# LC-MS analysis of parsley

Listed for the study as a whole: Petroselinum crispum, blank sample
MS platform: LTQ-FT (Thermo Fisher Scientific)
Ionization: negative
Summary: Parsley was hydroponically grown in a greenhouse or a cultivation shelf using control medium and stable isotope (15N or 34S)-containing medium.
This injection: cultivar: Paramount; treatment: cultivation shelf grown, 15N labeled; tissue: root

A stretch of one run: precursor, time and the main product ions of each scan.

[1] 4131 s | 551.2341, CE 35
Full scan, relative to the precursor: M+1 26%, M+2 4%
ProductMz: 257.1491 275.1287 291.1569 309.0590
norm. int.: 65 67 56 999

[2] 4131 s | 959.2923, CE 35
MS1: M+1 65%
ProductMz: 587.4031 621.2082 639.3461 665.3427 673.0900 683.2633 698.2963 699.2574 716.1410 717.2700 881.4904 897.1677 915.2296 941.2247
norm. int.: 55 79 87 101 51 74 79 187 89 999 57 56 204 98

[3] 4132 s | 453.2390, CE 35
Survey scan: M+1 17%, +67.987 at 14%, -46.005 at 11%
ProductMz: 347.2597 375.3183 407.3490 409.4651 435.2500
norm. int.: 150 172 999 39 39

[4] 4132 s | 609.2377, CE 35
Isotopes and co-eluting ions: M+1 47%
ProductMz: 275.0893 291.1921 309.1429 351.2349 387.1478 489.2609 549.2570 563.3026 565.4648 566.9566 575.4008 581.4777 590.1923 591.4423
norm. int.: 142 210 999 144 112 203 157 224 714 161 270 116 219 478

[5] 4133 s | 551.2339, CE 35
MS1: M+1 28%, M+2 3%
ProductMz: 257.0385 258.1434 275.0595 291.0995 309.1114 310.2026
norm. int.: 94 37 63 57 999 676

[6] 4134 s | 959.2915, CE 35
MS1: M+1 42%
ProductMz: 465.0797 587.2329 595.2974 621.2977 639.1293 665.3229 673.1918 683.2219 699.3277 716.6813 717.3334 897.0823 915.2009 941.3032
norm. int.: 49 74 81 52 63 83 57 107 239 167 999 80 261 157

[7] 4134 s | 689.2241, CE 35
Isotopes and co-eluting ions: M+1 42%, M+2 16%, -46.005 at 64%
ProductMz: 347.2202 401.1155 404.1592 431.1464 551.0637 581.0157 625.2457 627.4438 643.0952 643.8079 645.3161 671.3041 673.8895 675.1693
norm. int.: 294 310 272 364 464 936 468 621 740 999 610 926 896 567

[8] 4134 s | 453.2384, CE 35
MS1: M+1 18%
ProductMz: 347.3755 375.1768 407.2194
norm. int.: 110 181 999

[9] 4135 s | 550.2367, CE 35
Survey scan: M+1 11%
ProductMz: 219.7884 256.1848 274.1021 290.1722 308.0925 439.4207 454.2505 506.3900 514.1936 533.0765
norm. int.: 66 114 73 33 999 35 74 36 47 96

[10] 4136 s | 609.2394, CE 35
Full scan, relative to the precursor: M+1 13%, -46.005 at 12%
ProductMz: 291.1544 309.1172 317.0300 350.3630 351.3065 487.4428 489.3405 515.4468 530.9332 547.4987 549.1229 565.1534 591.3276 595.4086
norm. int.: 98 999 80 81 85 129 108 220 140 138 280 73 295 106

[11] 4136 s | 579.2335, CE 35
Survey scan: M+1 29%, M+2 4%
ProductMz: 303.2181 304.2346 317.2654 378.3668 387.2882 390.2242 408.3212 462.3036 474.4044 518.1938 519.5004 520.1860 535.9891 562.3498
norm. int.: 702 728 374 303 343 425 232 331 408 474 320 999 870 396

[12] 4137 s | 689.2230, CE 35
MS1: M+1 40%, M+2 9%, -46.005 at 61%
ProductMz: 329.0615 341.1689 547.4228 560.3345 581.1219 593.3605 603.9694 605.3537 609.3426 642.8519 643.7037 655.4199 657.5519 671.3608
norm. int.: 251 772 840 283 285 686 293 286 252 771 922 298 469 999

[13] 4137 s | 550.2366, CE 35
ProductMz: 219.7467 256.0404 274.1205 290.0696 308.1174 454.4107
norm. int.: 103 54 83 93 999 58

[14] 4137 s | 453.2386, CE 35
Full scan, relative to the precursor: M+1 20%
ProductMz: 347.3583 375.2486 407.2532
norm. int.: 150 141 999

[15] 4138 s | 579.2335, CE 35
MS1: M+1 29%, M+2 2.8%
ProductMz: 303.2411 304.2994 317.2896 321.2914 387.3117 388.4273 390.3177 420.4107 474.2968 518.2526 520.2885 535.3802 536.2960 562.3115
norm. int.: 656 593 286 219 229 228 314 261 211 438 957 321 999 456

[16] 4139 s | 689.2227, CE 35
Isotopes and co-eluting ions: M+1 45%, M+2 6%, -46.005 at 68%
ProductMz: 383.1904 484.3955 495.1497 509.0842 580.6445 581.2798 600.1461 611.3203 625.4008 643.3498 644.2858 645.3154 671.2629 683.6981
norm. int.: 114 167 256 110 246 132 120 117 391 295 429 126 999 135

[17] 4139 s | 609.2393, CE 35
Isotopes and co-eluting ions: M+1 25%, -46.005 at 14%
ProductMz: 308.3683 309.1924 315.2268 351.2546 439.0953 489.2554 514.3240 529.0499 531.1477 561.9121 563.3148 565.1566 590.9031 591.6013
norm. int.: 186 999 110 83 119 113 82 119 161 97 140 309 152 192

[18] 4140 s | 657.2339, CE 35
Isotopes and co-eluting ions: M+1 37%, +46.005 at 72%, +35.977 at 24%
ProductMz: 233.0426 251.0848 327.2503 353.0695 371.0997 461.2626 491.2900 505.0771 625.4285 638.8769
norm. int.: 85 32 38 76 245 137 999 82 59 38

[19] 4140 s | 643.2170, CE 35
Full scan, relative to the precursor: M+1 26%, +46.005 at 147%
ProductMz: 233.1859 257.1754 282.2109 327.3168 341.1030 370.9651 461.2728 479.3567 491.2967 523.0898 547.3841 599.7596 611.2668 620.9241
norm. int.: 285 147 87 262 457 433 749 121 411 999 179 129 63 100

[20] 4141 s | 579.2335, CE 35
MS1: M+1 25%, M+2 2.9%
ProductMz: 303.2399 304.2614 317.2146 318.2102 377.1453 387.3132 388.2706 389.3804 461.2581 518.3483 519.3776 520.2167 535.2807 536.2933
norm. int.: 783 519 265 234 330 239 239 210 212 258 241 999 408 539

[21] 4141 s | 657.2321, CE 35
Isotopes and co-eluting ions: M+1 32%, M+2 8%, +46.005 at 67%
ProductMz: 233.1501 353.0901 371.1331 461.2045 491.2357 505.0931 519.2519 537.0674 639.3159
norm. int.: 58 56 279 134 999 33 63 40 45

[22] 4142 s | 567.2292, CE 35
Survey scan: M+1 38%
ProductMz: 270.1919 275.1488 291.2075 307.3516 309.2156 367.2040 377.1735 471.4739 520.7363 521.4539 523.0562 535.2488 548.1794 549.0339
norm. int.: 117 498 459 221 999 98 113 109 132 180 133 100 147 90

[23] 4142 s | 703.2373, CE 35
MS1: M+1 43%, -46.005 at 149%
ProductMz: 398.1238 460.9139 569.6602 617.0591 631.5690 634.1703 650.5543 655.0897 656.4316 657.6920 663.3807 674.1680 684.9925 685.7415
norm. int.: 153 137 135 353 235 122 119 246 181 131 155 171 999 216

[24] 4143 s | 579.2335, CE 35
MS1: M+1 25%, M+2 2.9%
ProductMz: 303.2504 304.3012 305.1947 321.1903 339.2159 378.2842 381.2962 390.7875 475.4746 519.3094 520.6912 521.3459 537.3423 563.3649
norm. int.: 369 621 368 323 908 343 203 387 220 457 303 837 999 237

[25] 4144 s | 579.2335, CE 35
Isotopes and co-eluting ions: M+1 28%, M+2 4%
ProductMz: 303.2712 317.2725 321.2941 359.3451 377.2749 387.2648 389.2402 407.2501 461.4608 473.2621 517.2891 519.2852 535.2272 561.3514
norm. int.: 999 364 219 210 256 232 337 279 159 305 318 954 590 191

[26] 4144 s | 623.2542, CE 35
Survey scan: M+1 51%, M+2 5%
ProductMz: 198.9594 257.1901 285.0679 329.1773 363.1696 365.3979 381.1029 459.3617 535.3239 577.2262 579.3788 586.2845 604.7247 605.6270
norm. int.: 47 47 65 203 252 44 999 106 69 69 445 68 70 125

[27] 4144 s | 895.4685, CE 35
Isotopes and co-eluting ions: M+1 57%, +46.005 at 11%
ProductMz: 523.4867 595.3405 701.4975 745.5312
norm. int.: 215 217 999 77

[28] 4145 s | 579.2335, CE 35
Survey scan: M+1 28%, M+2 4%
ProductMz: 303.1929 304.2855 305.2980 321.1721 339.1725 377.1542 390.1642 408.3970 409.4465 478.3657 518.5539 521.2442 536.1236 537.3586
norm. int.: 586 302 214 430 725 270 239 265 191 170 195 285 265 999

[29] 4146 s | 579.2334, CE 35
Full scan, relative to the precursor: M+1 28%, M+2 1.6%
ProductMz: 303.2211 317.2806 321.2864 377.3044 387.2195 389.2399 407.3169 461.3799 473.3405 491.3040 517.2316 519.2608 535.2249 561.2265
norm. int.: 999 488 234 248 199 327 280 263 168 184 306 938 628 197

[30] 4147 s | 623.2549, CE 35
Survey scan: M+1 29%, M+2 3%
ProductMz: 233.0834 293.3109 329.0314 362.3995 363.2422 381.1685 415.3868 449.3126 493.4854 527.3356 545.2753 576.7963 579.3458 605.4319
norm. int.: 80 65 101 59 122 999 57 70 58 50 54 65 588 50

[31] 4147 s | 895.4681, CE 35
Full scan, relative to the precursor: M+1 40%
ProductMz: 523.5322 595.3318 701.5350 745.4461
norm. int.: 186 226 999 66

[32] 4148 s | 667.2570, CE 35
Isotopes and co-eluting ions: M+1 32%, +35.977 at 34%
ProductMz: 257.1437 291.2067 311.2014 337.0996 355.1922 371.1823 389.1104 407.0828 425.0522 605.5772 621.4995 623.4758 645.1261 649.3265
norm. int.: 83 74 76 129 129 50 159 999 223 141 63 75 60 814

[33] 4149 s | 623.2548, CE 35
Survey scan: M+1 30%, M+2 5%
ProductMz: 180.9881 199.1122 233.0622 293.3659 329.2630 363.0859 380.2978 381.1550 441.2875 493.1870 545.4429 578.2820 579.3335 589.3002
norm. int.: 50 59 105 174 152 258 110 999 52 95 60 47 419 51

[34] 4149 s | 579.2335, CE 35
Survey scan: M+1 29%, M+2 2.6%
ProductMz: 303.2567 317.2006 321.3316 359.3759 377.3004 387.2584 389.4321 407.3449 443.3177 473.3350 517.2636 519.1607 535.2387 561.1970
norm. int.: 999 338 259 288 255 318 336 357 215 228 329 652 718 262

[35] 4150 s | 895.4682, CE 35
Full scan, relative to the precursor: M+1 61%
ProductMz: 523.4650 595.3615 701.5228 745.4408
norm. int.: 238 225 999 85

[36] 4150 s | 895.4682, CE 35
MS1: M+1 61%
ProductMz: 523.4287 524.4888 595.3238 596.5061 701.5118 702.5493 745.3729
norm. int.: 196 86 287 99 999 586 86

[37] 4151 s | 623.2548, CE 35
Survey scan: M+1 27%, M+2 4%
ProductMz: 181.0084 199.1374 233.0259 329.2758 345.1968 347.2581 363.2135 364.1675 381.1283 382.1223 493.2093 494.2494 579.3430 580.2342
norm. int.: 64 66 62 105 51 63 160 56 999 271 61 48 345 208

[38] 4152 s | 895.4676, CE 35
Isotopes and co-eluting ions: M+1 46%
ProductMz: 523.5005 524.5598 595.3892 596.4463 701.5303 702.5471 745.4731 746.4667
norm. int.: 192 159 321 201 917 999 103 63

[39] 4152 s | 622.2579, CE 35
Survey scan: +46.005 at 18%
ProductMz: 199.0018 328.2491 340.9804 380.0760 463.4000 492.7446 515.3707 553.5635 576.4573 578.3549 588.1461 603.6440 604.2443 612.5485
norm. int.: 154 205 217 999 96 171 113 102 106 205 161 346 216 151

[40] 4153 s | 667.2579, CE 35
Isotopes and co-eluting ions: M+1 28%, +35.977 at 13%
ProductMz: 291.1740 337.2493 365.1742 373.0959 389.1571 407.2339 425.1559 517.5922 521.3251 571.1979 621.3290 623.5005 647.6169 649.2886
norm. int.: 69 118 57 69 208 999 192 50 67 58 103 215 54 790

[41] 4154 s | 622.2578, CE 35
ProductMz: 181.2265 250.1622 293.2840 328.2222 362.0159 370.4341 380.1217 456.1334 505.0596 576.6407 578.5027 600.7325 603.4926 604.5150
norm. int.: 230 187 324 360 263 290 999 270 262 209 353 466 682 220

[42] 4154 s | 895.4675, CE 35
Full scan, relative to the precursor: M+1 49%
ProductMz: 523.4822 524.5201 595.3575 596.4741 701.5602 702.5164 745.4255 746.3824
norm. int.: 189 86 280 134 999 563 80 48

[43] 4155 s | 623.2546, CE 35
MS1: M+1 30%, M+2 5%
ProductMz: 339.1919 341.2404 363.0631 364.1031 367.2473 381.1896 382.2458 383.2277 459.2316 461.3372 494.4041 505.2745 580.3228 581.4088
norm. int.: 176 706 74 86 699 418 304 121 451 999 77 563 411 88

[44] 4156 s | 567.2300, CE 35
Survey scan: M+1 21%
ProductMz: 179.1859 275.3134 309.1379 405.3749 442.2202 469.3719 476.4050 489.3820 519.3361 520.9433 521.6513 523.3986 531.3432 549.1513
norm. int.: 93 83 999 157 139 137 90 134 134 77 80 263 96 357

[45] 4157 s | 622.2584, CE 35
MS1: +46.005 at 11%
ProductMz: 293.2371 302.0125 339.1694 380.2136 389.1966 448.5298 492.3182 526.2971 542.3489 575.8305 578.0480 584.4719 604.5228 608.0741
norm. int.: 60 88 64 999 57 61 144 137 60 97 380 70 167 68

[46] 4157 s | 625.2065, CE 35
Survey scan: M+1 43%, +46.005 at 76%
ProductMz: 233.0242 329.1574 339.1823 341.1819 363.1359 364.2294 367.2092 381.1147 382.1456 383.1888 459.2988 461.2170 505.2746 580.3710
norm. int.: 80 97 288 936 172 135 909 577 469 107 625 999 563 464

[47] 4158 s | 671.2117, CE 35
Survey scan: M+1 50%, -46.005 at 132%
ProductMz: 257.0865 293.2187 309.1390 348.2405 485.5945 521.0704 538.0691 579.7830 599.3950 634.2975 635.1434 639.1501 653.3380 654.5533
norm. int.: 289 294 311 339 236 585 269 386 626 292 305 359 999 274

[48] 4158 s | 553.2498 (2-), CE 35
ProductMz: 181.0477 212.8868 257.1320 275.1843 291.0352 309.1015 521.3736 535.3297
norm. int.: 32 41 213 190 155 999 38 105

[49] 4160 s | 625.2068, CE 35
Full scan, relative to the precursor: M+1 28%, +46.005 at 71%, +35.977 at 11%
ProductMz: 233.1370 339.2343 341.1806 363.1461 364.1882 367.2093 381.1241 382.1694 383.3174 459.2044 461.2263 505.2081 580.3391 581.3407
norm. int.: 90 211 882 129 78 915 292 473 76 503 999 679 343 126

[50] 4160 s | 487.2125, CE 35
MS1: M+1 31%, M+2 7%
ProductMz: 181.0900 249.2386 277.1771 381.3466 399.2642 425.3423 442.1803 443.3377 469.2386
norm. int.: 70 268 61 36 31 34 74 999 59

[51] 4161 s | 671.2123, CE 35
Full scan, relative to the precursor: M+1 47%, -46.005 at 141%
ProductMz: 312.2956 368.0066 485.2925 503.3506 507.2592 573.3101 593.5078 624.9211 627.4330 637.5198 639.4777 652.2263 653.3090 653.9745
norm. int.: 246 463 300 249 388 395 443 358 324 439 267 374 999 354

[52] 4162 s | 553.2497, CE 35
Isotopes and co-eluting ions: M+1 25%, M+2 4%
ProductMz: 180.9880 213.0295 257.1122 275.1031 291.1867 308.2017 309.1654 535.1420
norm. int.: 35 44 191 167 146 72 999 50

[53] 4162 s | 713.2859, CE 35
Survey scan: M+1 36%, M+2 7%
ProductMz: 257.0530 291.0599 308.2278 309.1013 362.4065 363.2057 381.2468 409.2767 453.2396 470.2347 471.2886 551.2077 623.2685 695.2437
norm. int.: 103 109 112 700 120 281 184 70 409 87 999 144 118 101

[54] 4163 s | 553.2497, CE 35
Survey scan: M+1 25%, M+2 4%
ProductMz: 182.1713 213.1147 257.1738 258.1216 275.1534 276.0963 291.1200 292.1446 309.0962 310.0867 508.6071 509.9940 536.0984
norm. int.: 43 40 229 169 264 147 268 182 999 661 31 35 39

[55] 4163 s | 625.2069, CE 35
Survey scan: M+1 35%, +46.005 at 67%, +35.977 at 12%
ProductMz: 326.1021 339.1860 341.1719 363.2559 367.2624 381.2011 382.2543 383.1702 446.2126 459.2738 461.1885 505.1702 580.4157 581.4940
norm. int.: 39 166 847 59 645 204 207 115 46 436 999 570 183 62

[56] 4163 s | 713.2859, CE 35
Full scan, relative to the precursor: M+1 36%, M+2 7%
ProductMz: 257.1158 291.1620 309.1078 310.1913 363.2406 381.2147 393.0052 453.1572 454.1548 471.1417 472.1502 551.2141 623.2308 624.4100
norm. int.: 93 84 719 185 170 122 65 467 97 999 374 129 167 63

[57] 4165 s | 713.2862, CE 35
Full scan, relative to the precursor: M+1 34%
ProductMz: 257.1341 290.9980 309.1373 310.1823 363.2986 381.2375 409.3115 453.1682 471.1960 472.1467 551.1445 552.2518 623.2941 695.3564
norm. int.: 117 108 641 135 309 118 97 420 999 174 212 89 216 102

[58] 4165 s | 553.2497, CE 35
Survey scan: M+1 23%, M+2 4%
ProductMz: 181.0573 257.1095 258.1765 275.0421 276.1834 291.1122 292.1342 309.1163 310.2155 536.3339
norm. int.: 51 126 99 153 38 138 84 999 488 60

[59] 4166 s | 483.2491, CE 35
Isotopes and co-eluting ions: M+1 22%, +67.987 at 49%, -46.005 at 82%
ProductMz: 241.0112 251.1456 277.9242 282.8394 325.2457 351.3461 405.2732 419.2385 436.8508 437.5039 439.3701 442.0161 465.2430 466.3111
norm. int.: 283 999 177 315 189 197 413 355 659 206 400 339 336 324

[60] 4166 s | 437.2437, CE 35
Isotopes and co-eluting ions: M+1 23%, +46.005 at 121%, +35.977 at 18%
ProductMz: 251.0519 254.8763 285.2747 319.2884 341.1255 348.9921 359.4135 375.3215 377.2607 390.9451 401.3616 404.9699 415.2897 419.3476
norm. int.: 405 223 220 490 452 233 363 590 394 231 999 755 251 549
